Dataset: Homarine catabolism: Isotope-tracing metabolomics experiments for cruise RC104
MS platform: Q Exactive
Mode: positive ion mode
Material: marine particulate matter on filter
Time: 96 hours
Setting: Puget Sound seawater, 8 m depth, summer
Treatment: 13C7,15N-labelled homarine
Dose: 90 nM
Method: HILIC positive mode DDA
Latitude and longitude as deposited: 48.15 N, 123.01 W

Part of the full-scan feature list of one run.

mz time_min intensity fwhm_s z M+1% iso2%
156.9826 23.92 3.8e4 33 - - -
142.0036 23.92 2.0e4 10 - - -
141.0048 23.92 1.6e4 32 - - -
148.9433 23.92 1.3e4 61 - - -
228.1049 23.92 1.3e4 29 - - -
321.9003 23.92 8.1e3 22 - - -
140.0041 23.94 4.5e4 69 - - -
134.9988 23.94 1.8e4 46 - - -
134.9633 23.94 1.4e4 46 - - -
178.0228 23.94 8.8e3 54 - - -
261.9716 23.94 8.2e3 12 - - -
125.0708 23.96 3.1e4 98 - - -
213.2811 23.96 1.6e4 20 - - -
161.0588 23.96 9.0e3 25 - - -
120.0325 23.98 5.3e4 61 - - -
159.0613 23.98 5.1e4 57 - - -
154.9476 23.98 4.6e4 34 - - -
436.3413 23.98 4.2e4 6 - - -
202.9211 23.98 3.6e4 5 - - -
179.9965 23.98 2.6e4 51 - - -
180.9974 23.98 1.1e4 6 - - -
279.1588 23.98 9.5e3 31 - - -
237.9537 23.98 9.4e3 12 - - -
119.0367 24.00 4.2e4 9 - - -
239.9637 24.00 3.1e4 85 - - -
212.9381 24.00 2.8e4 15 - - -
267.9760 24.00 2.7e4 44 - - -
172.9582 24.00 2.0e4 41 - - -
161.0499 24.00 1.9e4 63 - - -
199.9958 24.00 1.7e4 15 - - -
170.9251 24.00 1.1e4 28 - - -
117.0054 24.00 1.1e4 11 - - -
115.0948 24.00 1.1e4 46 - - -
238.9504 24.00 1.1e4 9 - - -
181.9940 24.00 9.6e3 11 - - -
303.9585 24.00 8.4e3 9 - - -
120.0236 24.02 6.7e4 66 - - -
77.0391 24.02 3.2e4 21 - - -
122.9698 24.02 2.9e4 8 - - -
236.9529 24.02 2.6e4 9 - - -
119.9948 24.02 1.1e4 49 - - -
304.9220 24.02 1.1e4 12 - - -
123.0657 24.02 1.0e4 39 - - -
198.0547 24.02 9.7e3 28 - - -
252.9303 24.02 8.8e3 7 - - -
223.9863 24.04 3.0e4 34 - - -
302.9246 24.04 2.3e4 11 - - -
236.8967 24.04 1.8e4 20 - - -
221.9864 24.04 1.1e4 14 - - -
345.9153 24.04 1.1e4 25 - - -
224.9870 24.04 1.1e4 19 - - -
197.9719 24.04 1.0e4 52 - - -
288.9239 24.07 2.8e4 27 - - -
261.9457 24.07 2.7e4 23 - - -
178.9625 24.07 2.6e4 26 - - -
134.0123 24.07 2.2e4 42 - - -
199.1690 24.07 1.3e4 37 - - -
125.0821 24.07 1.0e4 7 - - -
88.0891 24.07 9.2e3 39 - - -
219.9558 24.07 8.9e3 6 - - -
327.9431 24.07 8.8e3 19 - - -
117.1387 24.07 8.6e3 13 - - -
237.0006 24.07 8.1e3 16 - - -
219.9890 24.09 3.9e4 23 - - -
161.0405 24.09 1.8e4 55 - - -
99.0920 24.09 1.5e4 12 - - -
198.9617 24.09 9.8e3 12 - - -
151.0975 24.09 9.1e3 13 - - -
260.9116 24.11 5.5e4 32 - - -
83.0379 24.11 4.5e4 37 - - -
196.9732 24.11 2.0e4 22 - - -
97.0400 24.11 1.5e4 31 - - -
214.9014 24.13 1.7e4 9 - - -
436.8446 24.13 1.4e4 12 - - -
368.8961 24.13 1.4e4 11 - - -
194.9401 24.13 1.3e4 22 - - -
246.9317 24.16 2.3e4 22 - - -
96.0447 24.16 1.3e4 30 - - -
112.0997 24.16 1.0e4 8 - - -
222.9522 24.18 3.1e4 21 - - -
92.0431 24.18 1.5e4 14 - - -
494.8211 24.18 1.1e4 6 - - -
224.9498 24.18 1.1e4 16 - - -
214.0312 24.18 9.6e3 44 - - -
111.0555 24.20 2.4e4 64 - - -
310.9058 24.20 1.9e4 19 - - -
88.0233 24.20 1.8e4 13 - - -
104.0494 24.20 1.5e4 18 - - -
141.0174 24.20 9.8e3 10 - - -
218.9549 24.22 2.7e4 21 - - -
139.0976 24.22 2.2e4 14 - - -
107.0705 24.22 2.2e4 29 - - -
654.7775 24.22 1.4e4 10 - - -
62.0493 24.22 1.4e4 8 - - -
199.1802 24.22 1.3e4 58 - - -
588.8052 24.22 1.0e4 9 - - -
129.3325 24.24 3.0e4 5 - - -
164.0334 24.24 2.6e4 17 - - -
317.0776 24.24 1.8e4 12 - - -
214.0321 24.24 1.5e4 17 - - -
98.9906 24.26 5.1e4 39 - - -
119.0396 24.26 4.5e4 10 - - -
350.8982 24.26 3.5e4 36 - - -
112.0619 24.26 1.8e4 106 - - -
548.8134 24.26 1.6e4 11 - - -
80.9802 24.28 4.8e4 28 - - -
156.0765 24.28 2.0e4 15 - - -
118.1227 24.28 1.6e4 13 - - -
142.9961 24.28 1.6e4 36 - - -
210.8717 24.28 1.5e4 5 - - -
179.0102 24.30 4.4e4 32 - - -
95.5459 24.30 2.8e4 12 - - -
141.9765 24.30 2.1e4 8 - - -
101.0348 24.30 2.1e4 25 - - -
181.9734 24.30 1.7e4 14 - - -
426.8489 24.30 1.4e4 5 - - -
131.0814 24.31 2.0e4 25 - - -
204.9255 24.31 1.7e4 9 - - -
129.0658 24.31 1.6e4 15 - - -
172.1522 24.31 1.4e4 14 - - -
326.8833 24.33 3.6e4 35 - - -
144.1381 24.33 3.2e4 89 - - -
109.0762 24.33 2.1e4 23 - - -
234.1149 24.33 1.8e4 27 - - -
316.0435 24.33 1.6e4 14 - - -
210.0581 24.35 4.0e4 78 - - -
128.9694 24.35 3.7e4 6 - - -
138.9826 24.35 2.6e4 11 - - -
175.0534 24.35 2.5e4 19 - - -
167.0094 24.35 2.5e4 11 - - -
141.9959 24.35 2.5e4 18 - - -
601.8404 24.35 1.7e4 10 - - -
116.0707 24.36 3.5e4 45 - - -
128.0819 24.36 3.0e4 20 - - -
163.9961 24.36 2.8e4 15 - - -
304.2476 24.36 2.7e4 15 - - -
124.0968 24.36 2.3e4 21 - - -
114.9680 24.38 3.6e4 18 - - -
137.0820 24.38 3.0e4 19 - - -
110.0715 24.38 2.9e4 55 - - -
245.9271 24.38 2.5e4 14 - - -
94.5440 24.38 2.3e4 20 - - -
164.1360 24.38 1.8e4 21 - - -
116.0819 24.40 4.0e4 20 - - -
117.0659 24.40 3.8e4 37 - - -
392.8549 24.40 2.8e4 28 - - -
229.0719 24.40 2.3e4 50 - - -
71.0297 24.40 2.3e4 17 - - -
243.9476 24.40 2.0e4 12 - - -
294.9116 24.40 1.9e4 11 - - -
115.0868 24.42 3.8e4 11 - - -
128.9325 24.42 3.0e4 14 - - -
165.0302 24.42 2.9e4 24 - - -
142.0974 24.42 2.8e4 13 - - -
170.0268 24.42 2.6e4 64 - - -
136.9709 24.42 2.5e4 9 - - -
164.9619 24.42 2.5e4 13 - - -
78.9562 24.42 2.4e4 25 - - -
458.8268 24.42 2.1e4 23 - - -
139.1228 24.43 6.7e4 167 - - -
102.0916 24.43 5.7e4 77 - - -
246.9110 24.43 3.5e4 18 - - -
206.9432 24.43 3.1e4 14 - - -
180.9894 24.43 2.5e4 22 - - -
232.1137 24.43 2.3e4 19 - - -
188.9787 24.43 2.1e4 16 - - -
272.8858 24.43 1.7e4 7 - - -
160.0226 24.45 4.8e4 42 - - -
80.9484 24.45 4.4e4 11 - - -
177.9761 24.45 3.1e4 15 - - -
84.0449 24.45 2.4e4 35 - - -
250.0504 24.45 1.9e4 9 - - -
112.0871 24.47 4.1e4 12 - - -
164.9299 24.47 2.8e4 16 - - -
107.0705 24.47 2.6e4 5 - - -
166.9218 24.47 2.1e4 20 - - -
163.9778 24.48 6.4e4 40 - - -
93.0218 24.48 4.1e4 21 - - -
710.8119 24.48 2.8e4 6 - - -
675.3388 24.48 2.7e4 11 - - -
226.9042 24.48 2.4e4 7 - - -
60.0644 24.48 2.1e4 18 - - -
398.8840 24.50 5.1e4 7 - - -
294.9118 24.50 4.3e4 9 - - -
219.0471 24.50 3.8e4 43 - - -
416.8697 24.50 3.5e4 31 - - -
112.0759 24.50 2.5e4 13 - - -
184.9197 24.50 2.5e4 15 - - -
112.0507 24.50 2.3e4 77 - - -
80.0500 24.50 1.7e4 9 - - -
671.8288 24.51 4.1e4 11 - - -
626.8296 24.51 2.3e4 8 - - -
63.0087 24.53 2.9e4 8 - - -
426.8487 24.53 2.5e4 10 - - -
62.9859 24.54 6.1e4 27 - - -
528.8514 24.54 5.5e4 14 - - -
77.0391 24.54 4.6e4 37 - - -
128.9752 24.54 3.9e4 14 - - -
102.0664 24.54 2.6e4 5 - - -
188.9480 24.56 3.9e4 19 - - -
755.8115 24.56 3.9e4 7 - - -
524.8112 24.56 3.7e4 13 - - -
665.8176 24.56 3.6e4 12 - - -
317.9158 24.56 3.4e4 7 - - -
482.8416 24.56 3.1e4 7 - - -
186.9119 24.56 2.9e4 16 - - -
102.9744 24.56 2.4e4 7 - - -
517.8643 24.57 6.6e4 5 - - -
125.0710 24.57 5.0e4 32 - - -
162.9994 24.57 4.3e4 6 - - -
116.0819 24.57 3.5e4 5 - - -
214.9018 24.57 3.4e4 35 - - -
102.0553 24.57 3.3e4 23 - - -
102.5358 24.57 3.0e4 24 - - -
686.3286 24.57 2.6e4 9 - - -
234.0767 24.59 3.8e4 13 - - -
586.7848 24.59 3.6e4 6 - - -
126.0775 24.59 3.3e4 21 - - -
131.1178 24.59 3.2e4 77 - - -
426.8678 24.59 3.0e4 5 - - -
180.9637 24.60 6.7e4 27 - - -
402.8625 24.60 5.9e4 7 - - -
455.8445 24.60 4.5e4 5 - - -
91.0420 24.60 4.2e4 12 - - -
592.8160 24.60 3.9e4 8 - - -
269.8965 24.60 3.5e4 8 - - -
213.2813 24.60 3.3e4 27 - - -
219.0471 24.62 4.8e4 18 - - -
564.8293 24.62 4.8e4 31 - - -
645.8075 24.62 4.2e4 7 - - -
608.7932 24.62 3.5e4 6 - - -
145.9798 24.62 3.0e4 8 - - -
187.9471 24.64 3.8e4 23 - - -
154.0442 24.64 3.4e4 7 - - -
129.0896 24.65 5.8e4 13 - - -
480.8471 24.65 5.0e4 30 - - -
194.1174 24.65 3.5e4 5 - - -
294.9120 24.65 3.4e4 4 - - -
874.8033 24.67 4.7e4 9 - - -
128.8497 24.67 4.2e4 20 - - -
312.8826 24.67 3.8e4 23 - - -
266.9287 24.68 6.1e4 25 - - -
62.9791 24.68 6.1e4 4 - - -
391.2836 24.68 5.0e4 8 - - -
833.7835 24.68 4.4e4 9 - - -
420.8796 24.68 4.4e4 6 - - -
232.1140 24.68 3.7e4 6 - - -
572.8051 24.70 4.1e4 4 - - -
572.8502 24.70 3.4e4 13 - - -
83.0392 24.70 3.1e4 8 - - -
102.1280 24.71 4.8e4 13 - - -
62.8533 24.71 3.9e4 28 - - -
169.5153 24.71 3.8e4 21 - - -
65.0134 24.71 3.7e4 8 - - -
129.0564 24.71 2.9e4 11 - - -
63.0088 24.72 3.3e4 7 - - -
250.0506 24.72 3.3e4 10 - - -
336.8976 24.74 5.6e4 26 - - -
113.0711 24.74 4.9e4 42 - - -
292.8759 24.74 4.6e4 17 - - -
334.8978 24.74 3.5e4 8 - - -
671.8300 24.75 5.1e4 8 - - -
538.3756 24.75 4.6e4 15 2 102 -
128.8677 24.75 4.1e4 8 - - -
62.9732 24.75 3.6e4 16 - - -
123.6452 24.75 3.1e4 7 - - -
61.0421 24.75 2.8e4 6 - - -
99.0556 24.76 5.5e4 22 - - -
81.5211 24.76 4.9e4 28 - - -
413.8663 24.76 4.8e4 5 - - -
110.0714 24.76 4.0e4 12 - - -
524.8112 24.78 5.0e4 12 - - -
128.9757 24.78 4.5e4 24 - - -
687.8008 24.78 4.3e4 13 - - -
116.0707 24.78 4.0e4 10 - - -
246.9111 24.78 3.9e4 12 - - -
93.0218 24.78 2.9e4 8 - - -
90.0554 24.79 4.6e4 41 - - -
426.8489 24.79 3.9e4 13 - - -
157.0283 24.83 4.8e4 7 - - -
455.8446 24.83 4.5e4 9 - - -
656.8331 24.83 4.3e4 10 - - -
188.9481 24.83 2.9e4 6 - - -
78.0320 24.83 2.5e4 7 - - -
660.8385 24.84 5.1e4 5 - - -
253.9314 24.84 4.8e4 17 - - -
118.0863 24.84 4.1e4 15 - - -
729.7930 24.85 4.8e4 15 - - -
335.9137 24.85 4.2e4 7 - - -
65.0134 24.85 3.7e4 3 - - -
123.6664 24.87 3.9e4 9 - - -
210.0581 24.88 3.4e4 7 - - -
128.9962 24.90 3.9e4 9 - - -
886.7651 24.90 3.0e4 8 - - -
